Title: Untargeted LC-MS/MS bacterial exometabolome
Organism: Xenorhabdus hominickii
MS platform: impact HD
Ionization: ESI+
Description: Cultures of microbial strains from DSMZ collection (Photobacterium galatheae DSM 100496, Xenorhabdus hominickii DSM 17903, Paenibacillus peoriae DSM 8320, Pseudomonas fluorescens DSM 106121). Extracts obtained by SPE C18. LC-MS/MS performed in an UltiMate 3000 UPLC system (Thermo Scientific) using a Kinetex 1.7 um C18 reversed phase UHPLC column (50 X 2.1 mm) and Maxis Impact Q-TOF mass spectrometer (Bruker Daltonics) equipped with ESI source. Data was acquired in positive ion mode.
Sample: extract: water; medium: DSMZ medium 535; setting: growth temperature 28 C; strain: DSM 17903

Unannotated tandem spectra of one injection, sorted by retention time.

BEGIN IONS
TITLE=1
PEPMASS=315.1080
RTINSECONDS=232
98.9315 6
104.9898 52
110.0278 5
116.9444 8
119.0470 5
133.0643 5
148.9889 5
149.0249 100
150.0296 14
151.0379 5
176.9582 7
194.9749 6
END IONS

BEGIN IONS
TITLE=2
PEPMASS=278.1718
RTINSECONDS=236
91.0079 46
105.0264 66
117.0292 72
129.0312 26
155.0515 44
178.0475 32
179.0551 39
191.0571 100
203.0587 30
204.0656 38
205.0741 55
218.0841 71
233.1094 76
278.1718 36
END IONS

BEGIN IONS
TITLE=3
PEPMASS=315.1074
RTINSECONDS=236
98.9314 8
104.9898 45
116.9441 14
135.0835 5
149.0254 100
150.0319 10
194.9721 7
292.9663 8
313.1031 7
END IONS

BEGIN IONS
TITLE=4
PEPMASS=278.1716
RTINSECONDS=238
91.0079 41
105.0266 76
117.0292 74
129.0313 24
155.0523 46
179.0556 37
191.0569 100
192.0635 27
203.0586 33
204.0665 29
205.0745 49
218.0840 75
233.1092 70
278.1719 37
END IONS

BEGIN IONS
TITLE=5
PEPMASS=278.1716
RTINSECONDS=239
91.0077 48
105.0270 66
117.0288 71
129.0317 26
155.0522 43
179.0545 44
191.0571 100
192.0625 29
203.0582 32
204.0656 41
205.0744 57
218.0835 88
233.1089 89
278.1720 39
END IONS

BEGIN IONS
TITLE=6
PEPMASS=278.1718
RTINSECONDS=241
91.0077 43
105.0264 66
117.0291 65
129.0316 28
155.0513 47
178.0467 32
179.0547 42
191.0565 100
192.0631 34
204.0664 39
205.0746 63
218.0829 54
233.1093 86
278.1716 37
END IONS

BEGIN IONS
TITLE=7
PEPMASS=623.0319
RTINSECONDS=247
289.9262 6
331.9376 9
351.9465 6
393.9619 22
413.9660 11
415.9643 11
455.9796 17
457.9767 8
475.9870 19
477.9825 34
540.0039 84
541.0045 10
558.0139 33
623.0317 100
END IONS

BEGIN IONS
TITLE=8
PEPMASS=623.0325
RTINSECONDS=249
289.9273 5
331.9385 7
351.9460 6
393.9594 15
413.9686 16
415.9626 12
455.9805 17
475.9882 19
477.9824 31
540.0029 89
541.0085 13
558.0150 31
559.0107 4
623.0322 100
END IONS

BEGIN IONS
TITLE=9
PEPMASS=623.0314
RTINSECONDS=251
289.9261 5
290.9117 4
331.9396 7
351.9485 6
393.9596 16
413.9667 11
415.9627 10
455.9786 12
475.9892 15
477.9831 33
540.0031 81
541.0044 11
558.0126 30
623.0340 100
END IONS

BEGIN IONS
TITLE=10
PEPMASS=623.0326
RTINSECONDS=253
331.9396 7
333.9383 5
351.9453 7
393.9593 12
413.9669 8
415.9658 9
455.9786 18
457.9746 5
475.9859 17
477.9828 31
540.0038 82
541.0082 11
558.0129 28
623.0319 100
END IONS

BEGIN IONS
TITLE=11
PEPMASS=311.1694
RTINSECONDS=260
97.0189 3
104.9889 4
108.9860 3
111.0017 10
149.0245 3
153.0200 25
163.0799 11
181.0194 4
181.0908 6
191.0786 11
209.0908 100
210.0940 12
219.0740 4
237.0862 10
END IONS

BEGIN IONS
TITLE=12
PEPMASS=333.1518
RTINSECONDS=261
104.9899 25
149.0253 100
150.0276 10
END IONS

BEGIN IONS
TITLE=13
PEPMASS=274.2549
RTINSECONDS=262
98.9297 7
106.0443 6
134.9612 3
230.2260 7
256.2423 22
257.2457 8
274.2552 100
END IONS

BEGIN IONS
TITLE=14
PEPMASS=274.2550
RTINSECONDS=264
70.0133 7
86.0489 5
88.0274 15
98.9291 5
102.0472 5
106.0413 5
131.0476 5
230.2231 8
256.2433 13
274.2559 100
END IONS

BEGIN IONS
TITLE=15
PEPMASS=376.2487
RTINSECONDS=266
125.0334 3
208.1170 5
209.1015 18
210.1021 3
218.1040 7
219.0895 3
275.1565 11
292.1848 30
293.1721 14
294.1743 3
302.1699 29
303.1734 6
358.2372 3
376.2488 100
END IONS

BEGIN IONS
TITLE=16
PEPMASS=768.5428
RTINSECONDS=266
376.2486 100
377.2519 23
378.2566 3
393.2775 5
394.2624 8
395.2603 2
398.2312 12
END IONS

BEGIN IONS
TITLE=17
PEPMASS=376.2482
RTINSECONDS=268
175.0010 2
208.1194 5
209.1036 20
210.0840 3
218.1004 6
219.0920 2
274.1761 4
275.1610 5
292.1845 31
293.1795 10
294.1783 2
302.1681 16
303.1724 4
376.2480 100
END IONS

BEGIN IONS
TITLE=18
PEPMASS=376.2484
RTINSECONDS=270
126.0160 3
176.0354 3
209.1017 17
218.1042 7
275.1551 9
276.1593 4
292.1844 25
293.1723 20
294.1755 3
302.1695 31
303.1712 7
343.2109 3
358.2389 6
376.2485 100
END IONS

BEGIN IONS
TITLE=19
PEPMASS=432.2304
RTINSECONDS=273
91.0081 6
104.9467 4
107.0431 33
108.0446 3
111.0006 4
117.0291 4
119.0454 100
120.0487 13
129.0170 7
135.0428 69
136.0484 7
147.0294 7
176.0308 5
281.1242 3
END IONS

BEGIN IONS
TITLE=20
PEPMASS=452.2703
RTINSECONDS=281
69.0173 4
95.0391 4
121.0604 4
135.0776 5
146.9658 6
149.1021 6
175.0000 4
219.1837 6
280.2492 12
311.2419 100
312.2457 28
313.2481 4
END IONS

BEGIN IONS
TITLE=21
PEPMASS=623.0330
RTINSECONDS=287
269.9154 7
289.9230 9
331.9388 10
351.9470 7
393.9629 24
413.9669 13
415.9644 17
455.9784 15
475.9878 18
477.9821 36
540.0031 100
541.0031 13
558.0161 29
623.0313 99
END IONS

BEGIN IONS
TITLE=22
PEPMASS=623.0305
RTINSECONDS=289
289.9271 6
290.9069 5
331.9379 7
351.9459 4
393.9612 14
413.9722 10
415.9652 11
455.9785 17
475.9893 20
477.9840 27
540.0041 84
541.0052 8
558.0121 29
623.0331 100
END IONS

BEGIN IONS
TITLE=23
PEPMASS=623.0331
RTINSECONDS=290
289.9278 6
331.9407 9
351.9472 6
393.9616 16
413.9698 12
415.9662 10
455.9825 15
475.9883 18
477.9851 37
478.9848 5
540.0040 89
541.0128 5
558.0139 30
623.0325 100
END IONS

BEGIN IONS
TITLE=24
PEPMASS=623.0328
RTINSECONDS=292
289.9221 8
331.9395 7
393.9630 15
413.9672 15
415.9636 14
455.9822 21
457.9761 6
475.9869 19
477.9857 25
540.0019 86
541.0028 12
558.0155 32
559.0176 6
623.0323 100
END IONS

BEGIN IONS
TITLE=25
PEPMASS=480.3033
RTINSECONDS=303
81.0227 4
95.0393 3
97.0572 5
107.0429 3
109.0609 3
123.0771 5
149.0972 4
154.9759 6
265.2353 4
308.2809 19
309.2801 6
339.2756 100
340.2786 26
341.2838 4
END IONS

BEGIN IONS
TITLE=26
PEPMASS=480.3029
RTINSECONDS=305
83.0362 6
128.9140 11
141.9907 10
154.9735 6
162.0171 6
170.1358 5
175.0051 9
176.0370 6
201.1353 5
308.2813 7
309.2813 6
316.1754 6
339.2767 100
340.2837 19
END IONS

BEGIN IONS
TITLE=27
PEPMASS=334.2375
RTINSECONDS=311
104.9486 6
104.9892 25
109.0574 5
119.0455 5
121.0626 5
137.0578 4
149.0256 100
150.0300 11
175.0816 3
233.1704 3
280.2471 4
END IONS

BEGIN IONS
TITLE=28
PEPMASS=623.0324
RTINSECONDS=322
289.9259 5
331.9387 10
373.9557 5
393.9569 17
413.9692 11
415.9629 9
455.9779 20
457.9781 6
475.9872 20
477.9824 40
540.0042 95
541.0078 8
558.0139 29
623.0321 100
END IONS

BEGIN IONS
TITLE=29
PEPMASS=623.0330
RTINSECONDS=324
289.9253 6
331.9388 7
351.9453 6
393.9608 13
413.9707 10
415.9640 11
455.9794 17
457.9827 5
475.9861 14
477.9840 26
540.0028 86
541.0022 12
558.0189 23
623.0317 100
END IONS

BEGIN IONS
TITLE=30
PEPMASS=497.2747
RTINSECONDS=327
104.9478 12
176.0317 5
186.9648 7
276.9585 5
441.2078 15
442.2111 17
497.2751 100
END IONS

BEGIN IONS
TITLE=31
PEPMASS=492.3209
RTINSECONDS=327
104.9487 5
128.9150 5
162.0167 3
186.9669 4
251.0264 34
252.0325 6
307.0930 72
308.0954 7
363.1584 100
364.1632 37
365.1696 3
419.2258 19
420.2337 4
475.2875 4
END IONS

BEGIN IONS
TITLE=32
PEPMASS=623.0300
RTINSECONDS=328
289.9240 7
331.9398 8
351.9497 8
393.9592 13
413.9653 10
415.9663 13
455.9782 14
457.9767 7
475.9853 15
477.9826 36
540.0016 87
541.0051 8
558.0128 30
623.0325 100
END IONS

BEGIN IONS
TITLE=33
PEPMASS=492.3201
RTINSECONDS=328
104.9481 7
147.0822 3
186.9662 4
251.0243 37
268.9827 3
307.0923 49
308.0959 11
363.1597 100
364.1645 28
365.1725 5
419.2260 24
420.2286 6
475.2891 6
476.2990 4
END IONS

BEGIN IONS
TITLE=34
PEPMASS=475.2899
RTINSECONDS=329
175.0030 8
176.0355 4
186.9667 4
217.0527 4
251.0254 94
252.0303 13
269.0360 5
307.0936 100
308.0968 19
363.1618 72
364.1633 18
419.2278 11
473.3398 24
END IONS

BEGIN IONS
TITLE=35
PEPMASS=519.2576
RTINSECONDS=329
104.9492 3
123.0758 3
128.9134 2
175.0056 3
176.0328 2
186.9658 2
261.0902 2
517.3674 13
517.4633 2
519.2578 100
END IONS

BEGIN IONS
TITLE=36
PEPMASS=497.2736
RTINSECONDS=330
128.9153 6
164.8968 5
309.1042 5
337.0906 5
364.1605 4
365.1634 6
385.1436 4
421.2320 6
441.2070 22
442.2131 14
497.2736 100
END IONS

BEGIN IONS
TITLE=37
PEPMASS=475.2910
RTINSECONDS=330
104.9503 5
128.9157 7
146.9694 6
174.9886 4
251.0244 59
252.0294 12
307.0938 100
308.0957 20
363.1599 91
364.1626 18
365.1707 4
419.2296 11
431.0992 4
473.3356 23
END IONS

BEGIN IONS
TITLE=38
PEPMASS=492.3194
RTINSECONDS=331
128.9171 3
186.9661 5
251.0259 35
252.0299 5
307.0937 57
308.0968 11
325.1061 3
363.1611 100
364.1646 29
365.1667 4
419.2269 26
420.2300 10
441.2135 3
475.2964 5
END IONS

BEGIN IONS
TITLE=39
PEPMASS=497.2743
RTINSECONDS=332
104.9496 7
128.9139 2
186.9668 4
238.1339 2
251.0256 3
253.0376 2
309.1052 3
364.1628 2
365.1629 4
441.2112 29
442.2188 6
497.2742 100
END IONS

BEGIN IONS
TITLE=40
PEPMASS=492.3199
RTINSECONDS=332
128.9163 2
176.0363 3
251.0260 32
252.0282 4
307.0936 67
308.0974 10
363.1608 100
364.1650 21
365.1665 4
419.2282 24
420.2315 7
441.2108 2
475.2885 4
END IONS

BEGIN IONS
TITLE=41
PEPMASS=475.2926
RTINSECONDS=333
104.9518 2
146.9667 3
147.0812 2
251.0255 85
252.0244 9
269.0362 2
307.0937 100
308.0955 16
363.1611 86
364.1632 17
365.1644 2
419.2265 9
420.2267 3
473.3387 5
END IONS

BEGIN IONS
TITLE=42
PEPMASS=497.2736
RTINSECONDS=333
176.0395 2
186.9666 3
251.0273 1
253.0269 1
307.0948 2
308.0963 6
309.1014 2
364.1669 4
365.1660 5
385.1414 3
441.2075 21
442.2109 9
443.2083 2
497.2749 100
END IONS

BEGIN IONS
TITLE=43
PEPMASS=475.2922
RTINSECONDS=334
147.0792 3
174.9840 2
251.0248 93
252.0284 16
269.0343 2
307.0932 100
308.0968 23
363.1608 92
364.1647 25
381.1670 2
419.2264 7
420.2298 4
473.3392 4
END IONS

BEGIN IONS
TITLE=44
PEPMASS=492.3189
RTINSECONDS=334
251.0255 29
252.0304 5
307.0931 60
308.0973 10
363.1596 100
364.1646 25
365.1685 3
419.2272 22
420.2294 6
475.2903 5
END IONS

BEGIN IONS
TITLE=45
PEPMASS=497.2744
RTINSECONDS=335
104.9492 3
184.8618 2
186.9649 4
251.0224 2
308.0976 3
309.0987 5
364.1624 3
365.1656 6
385.1425 2
420.2313 2
441.2093 25
442.2171 5
443.2075 2
497.2758 100
END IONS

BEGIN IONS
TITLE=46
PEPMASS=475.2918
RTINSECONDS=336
174.9845 4
186.9680 3
251.0251 75
252.0291 11
253.0327 2
269.0354 3
307.0930 100
308.0962 18
325.1049 2
363.1607 78
364.1653 16
365.1670 3
419.2299 4
473.3422 5
END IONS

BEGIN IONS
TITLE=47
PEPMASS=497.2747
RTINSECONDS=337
104.9479 6
132.9496 4
163.0415 3
186.9651 9
308.0986 4
309.0989 4
441.2146 17
442.2134 12
443.2094 5
497.2736 100
END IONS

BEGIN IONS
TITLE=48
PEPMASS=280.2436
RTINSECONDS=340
84.0198 61
91.0092 100
95.0396 45
97.0300 50
117.0314 50
119.0085 39
155.0534 40
191.0573 73
233.1139 63
END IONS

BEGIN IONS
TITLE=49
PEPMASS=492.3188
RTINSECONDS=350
80.8980 11
104.9482 11
128.9163 10
175.0025 9
186.9640 18
245.0489 7
251.0245 34
307.0939 62
308.0970 15
363.1629 100
364.1658 31
365.1718 8
419.2258 32
475.2930 11
END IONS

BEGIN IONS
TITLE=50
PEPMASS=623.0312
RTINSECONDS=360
184.8596 8
228.9592 27
331.9378 9
351.9444 9
393.9590 17
413.9651 7
415.9613 18
455.9801 15
475.9868 18
477.9841 27
540.0018 100
541.0045 9
558.0135 31
623.0302 96
END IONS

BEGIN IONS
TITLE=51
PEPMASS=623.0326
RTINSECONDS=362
228.9583 21
331.9412 6
351.9464 6
353.9413 7
393.9602 10
413.9663 9
415.9640 12
455.9803 10
475.9879 20
477.9847 20
540.0031 68
541.0035 5
558.0121 22
623.0315 100
END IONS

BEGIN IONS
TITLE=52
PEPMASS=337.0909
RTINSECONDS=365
90.9291 7
104.9488 100
172.9509 5
175.0035 12
176.0351 9
184.8585 5
186.9650 19
277.1203 4
337.0917 23
END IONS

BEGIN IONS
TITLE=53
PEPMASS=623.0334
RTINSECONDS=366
228.9587 17
351.9448 9
353.9432 6
393.9652 19
413.9716 14
415.9586 12
455.9807 15
475.9884 19
477.9837 24
478.9861 5
540.0023 82
541.0093 7
558.0176 37
623.0325 100
END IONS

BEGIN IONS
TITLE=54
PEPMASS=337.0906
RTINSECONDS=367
83.9976 5
90.9307 10
104.9492 100
105.9524 5
172.9496 12
175.0044 16
176.0333 15
184.8582 9
186.9665 19
295.1396 5
337.0911 31
END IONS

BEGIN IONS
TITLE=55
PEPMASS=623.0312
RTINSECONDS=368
125.9514 7
228.9590 14
289.9221 6
331.9351 10
393.9581 15
413.9670 10
415.9606 10
455.9780 13
475.9846 12
477.9801 32
540.0027 89
541.0073 7
558.0139 35
623.0331 100
END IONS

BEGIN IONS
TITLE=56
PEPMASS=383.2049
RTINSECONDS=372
95.0390 5
104.9495 10
134.9673 6
138.9414 6
148.9836 5
184.8587 15
301.1937 100
302.1988 18
END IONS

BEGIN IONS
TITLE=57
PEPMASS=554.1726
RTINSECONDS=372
184.8601 15
223.0389 100
224.0417 27
225.0184 63
281.0359 15
284.9915 61
299.0446 98
300.0455 22
355.0562 89
356.0584 25
357.0519 15
371.0876 12
474.2911 13
551.6357 15
END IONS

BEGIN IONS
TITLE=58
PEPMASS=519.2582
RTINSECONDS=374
80.8982 3
104.9480 5
140.0346 3
182.8661 3
184.8596 10
186.9708 5
189.0259 4
228.9616 6
440.3060 3
444.3686 6
446.3934 4
517.3824 8
517.4688 5
519.2585 100
END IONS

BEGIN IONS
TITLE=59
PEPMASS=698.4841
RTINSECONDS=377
163.9757 3
184.8580 3
186.9653 2
228.9581 2
346.7782 2
508.4744 3
522.4462 39
523.4499 13
524.4550 2
535.4711 2
536.4675 1
557.4595 1
564.4556 2
698.4853 100
END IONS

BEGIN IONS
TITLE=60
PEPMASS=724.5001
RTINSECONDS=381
163.9755 4
184.8584 3
228.9573 3
548.4598 27
549.4626 11
550.4704 4
551.5066 3
563.4952 3
585.4867 3
683.4608 3
685.4381 9
686.4391 4
721.4747 3
724.5012 100
END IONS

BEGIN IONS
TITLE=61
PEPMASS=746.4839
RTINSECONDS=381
160.9455 3
184.8597 7
186.9703 4
193.0586 3
194.9744 42
228.9639 3
242.8243 3
346.7746 3
480.2405 3
551.5029 6
552.4997 4
728.4661 6
729.4739 5
746.4830 100
END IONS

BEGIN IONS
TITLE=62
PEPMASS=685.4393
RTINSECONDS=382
156.9129 7
163.9757 9
184.8606 17
186.9686 6
228.9551 6
446.7103 6
490.4574 10
519.2521 15
520.2637 14
523.4634 6
547.4687 16
548.4766 6
549.4841 16
685.4361 100
END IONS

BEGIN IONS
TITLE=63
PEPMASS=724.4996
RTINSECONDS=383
120.9261 8
163.9755 30
534.4775 6
548.4630 27
549.4648 15
552.4922 5
563.4961 16
585.4856 14
586.4794 5
683.4662 8
685.4436 27
686.4457 9
721.4781 7
724.5017 100
END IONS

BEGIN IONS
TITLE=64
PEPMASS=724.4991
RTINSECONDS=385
120.9266 28
163.9758 53
310.2951 11
534.4859 54
535.4864 16
548.4623 43
549.4653 15
552.4913 17
563.4991 34
585.4844 27
683.4629 15
685.4388 29
686.4410 16
724.5000 100
END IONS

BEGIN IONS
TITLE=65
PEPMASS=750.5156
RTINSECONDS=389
163.9785 7
167.9452 4
184.8573 6
194.9778 4
228.9607 4
284.7939 4
301.1934 4
427.2105 7
492.2453 4
574.4795 32
575.4888 19
747.4911 4
748.4905 71
750.5143 100
END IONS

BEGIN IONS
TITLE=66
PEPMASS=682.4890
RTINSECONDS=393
184.8597 9
492.4681 13
495.2614 38
496.2625 10
506.4466 47
507.4573 15
519.2504 16
551.3276 29
552.3264 15
607.3891 39
608.3946 14
663.4548 19
664.4513 13
682.4910 100
END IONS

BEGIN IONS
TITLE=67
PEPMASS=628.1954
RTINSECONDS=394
223.0384 68
224.0407 10
225.0201 29
284.9922 38
285.9942 10
299.0444 58
300.0469 22
355.0579 100
356.0599 38
357.0596 19
359.0170 24
371.0890 25
372.0919 10
429.0786 9
END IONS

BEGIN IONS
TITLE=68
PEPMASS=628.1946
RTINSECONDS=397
167.0233 12
223.0391 66
224.0383 14
225.0197 24
284.9932 46
299.0453 48
300.0458 16
301.0434 12
355.0578 100
356.0583 33
357.0572 13
359.0179 29
360.0178 11
371.0885 14
END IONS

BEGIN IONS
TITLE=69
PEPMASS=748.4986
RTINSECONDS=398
158.9697 1
160.9500 1
194.9756 1
202.9662 1
220.9788 1
314.1896 1
572.4609 1
576.4938 14
577.4995 5
592.4903 1
730.4854 3
731.5013 1
732.4924 1
748.4985 100
END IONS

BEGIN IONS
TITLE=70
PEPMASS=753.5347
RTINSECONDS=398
163.9752 2
576.4946 67
577.4993 20
578.5026 6
618.5113 2
749.4996 3
750.5067 13
751.5092 3
753.5370 100
END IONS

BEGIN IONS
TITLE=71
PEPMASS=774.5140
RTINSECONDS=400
160.9498 1
220.9774 1
536.5032 1
618.5046 1
712.5159 1
756.5050 5
757.5000 1
774.5148 100
END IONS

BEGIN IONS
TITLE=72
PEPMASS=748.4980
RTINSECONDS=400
576.4942 100
577.4965 23
578.5036 2
618.5041 2
748.4983 19
END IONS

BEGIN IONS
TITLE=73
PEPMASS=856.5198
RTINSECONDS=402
536.4968 2
756.5103 2
774.5146 100
774.6046 3
775.5197 39
776.5242 10
796.4982 3
800.5349 3
END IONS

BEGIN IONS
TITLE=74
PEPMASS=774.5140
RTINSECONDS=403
160.9499 1
220.9791 1
536.4980 1
598.4841 1
602.5118 8
603.5172 3
714.4913 1
756.5079 4
757.5100 2
774.5148 100
END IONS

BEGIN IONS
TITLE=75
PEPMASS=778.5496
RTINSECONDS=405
160.9486 1
184.8584 1
220.9808 1
602.5120 28
603.5148 10
604.5215 3
644.5263 1
756.5027 1
757.5034 1
774.5146 6
775.5182 32
776.5204 9
778.5496 100
END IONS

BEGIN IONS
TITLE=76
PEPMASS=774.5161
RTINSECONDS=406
117.0522 1
220.9755 1
238.9859 1
355.0637 1
372.2681 1
536.5078 1
548.3121 1
602.5143 20
603.5178 6
604.5244 1
644.5184 1
756.5053 5
757.5116 1
774.5146 100
END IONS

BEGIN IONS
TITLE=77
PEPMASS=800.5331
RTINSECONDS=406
184.8584 1
285.1294 1
413.2591 2
535.1979 1
563.5184 3
624.4940 1
744.5201 1
748.4846 3
782.5115 2
783.5228 2
800.5304 100
END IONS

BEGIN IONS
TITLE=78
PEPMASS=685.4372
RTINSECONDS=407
120.9264 9
145.9633 2
163.9752 19
387.1783 2
497.2727 2
519.2565 4
523.4711 13
524.4741 7
545.4514 9
546.4554 3
549.4918 2
643.4333 6
644.4293 4
685.4379 100
END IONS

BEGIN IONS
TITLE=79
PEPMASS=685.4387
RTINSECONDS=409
120.9253 8
163.9764 21
184.8597 2
387.1755 3
421.1210 2
519.2555 7
523.4680 17
524.4650 4
545.4532 10
546.4551 3
553.3308 2
643.4368 7
644.4376 2
685.4381 100
END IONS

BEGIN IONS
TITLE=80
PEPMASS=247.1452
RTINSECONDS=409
80.9001 5
124.0486 100
125.0563 6
148.0522 21
163.0025 4
165.0839 7
184.8608 11
186.8551 5
END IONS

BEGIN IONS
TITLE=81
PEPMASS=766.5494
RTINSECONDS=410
198.9483 1
519.2553 1
523.4700 1
590.5120 27
591.5133 8
592.5125 1
632.5195 1
678.4370 2
685.4420 3
686.4240 1
708.4636 2
763.5151 1
764.5242 1
766.5493 100
END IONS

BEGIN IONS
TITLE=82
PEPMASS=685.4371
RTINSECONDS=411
120.9260 11
163.9756 24
284.2769 4
302.2875 4
494.4881 14
495.4934 4
512.5043 5
519.2583 6
523.4706 19
524.4728 6
545.4523 12
546.4617 5
643.4337 11
685.4379 100
END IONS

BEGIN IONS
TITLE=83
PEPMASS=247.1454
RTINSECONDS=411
104.9469 8
124.0473 100
125.0508 7
148.0533 39
149.0552 5
165.0829 13
184.8632 8
END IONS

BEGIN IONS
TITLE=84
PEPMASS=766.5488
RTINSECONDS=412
198.9435 1
590.5109 26
591.5151 10
592.5138 2
632.5286 1
685.4440 1
766.5491 100
END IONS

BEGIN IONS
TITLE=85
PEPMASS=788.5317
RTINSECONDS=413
160.9496 1
220.9775 1
726.5390 1
728.5090 1
732.5000 3
733.5024 1
770.5259 4
771.5236 1
772.5229 1
788.5308 100
END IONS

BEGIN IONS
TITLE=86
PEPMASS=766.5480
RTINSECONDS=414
590.5110 25
591.5151 11
592.5188 2
632.5231 1
766.5482 100
END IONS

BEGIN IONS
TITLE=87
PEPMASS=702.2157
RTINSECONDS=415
223.0383 48
225.0207 18
284.9914 36
299.0461 54
300.0478 18
355.0576 100
356.0603 33
357.0574 29
359.0170 50
360.0167 13
371.0897 31
429.0822 18
430.0805 14
563.4989 23
END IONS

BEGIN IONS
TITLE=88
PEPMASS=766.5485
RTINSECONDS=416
324.3123 1
576.5348 2
590.5111 27
591.5142 9
592.5185 2
632.5274 1
766.5495 100
END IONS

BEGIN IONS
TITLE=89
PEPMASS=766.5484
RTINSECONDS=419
198.9488 1
270.2216 1
324.3125 5
576.5325 15
577.5381 5
587.5175 1
590.5115 25
591.5156 8
592.5135 2
594.5417 4
678.4555 2
685.4387 3
763.5513 4
766.5491 100
END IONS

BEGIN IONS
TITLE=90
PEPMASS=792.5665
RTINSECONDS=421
549.4885 6
616.5308 14
617.5341 7
708.4518 5
709.4548 4
732.5066 14
734.4771 26
735.4760 8
736.4754 5
771.5248 4
788.5314 22
789.5373 100
790.5389 26
792.5643 60
END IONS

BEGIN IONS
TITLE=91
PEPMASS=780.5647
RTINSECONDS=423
116.1034 1
176.0303 1
184.8586 1
496.3262 1
531.6727 1
604.5281 23
605.5301 9
606.5369 1
647.5327 1
692.4728 1
776.5266 1
777.5522 1
778.5505 1
780.5642 100
END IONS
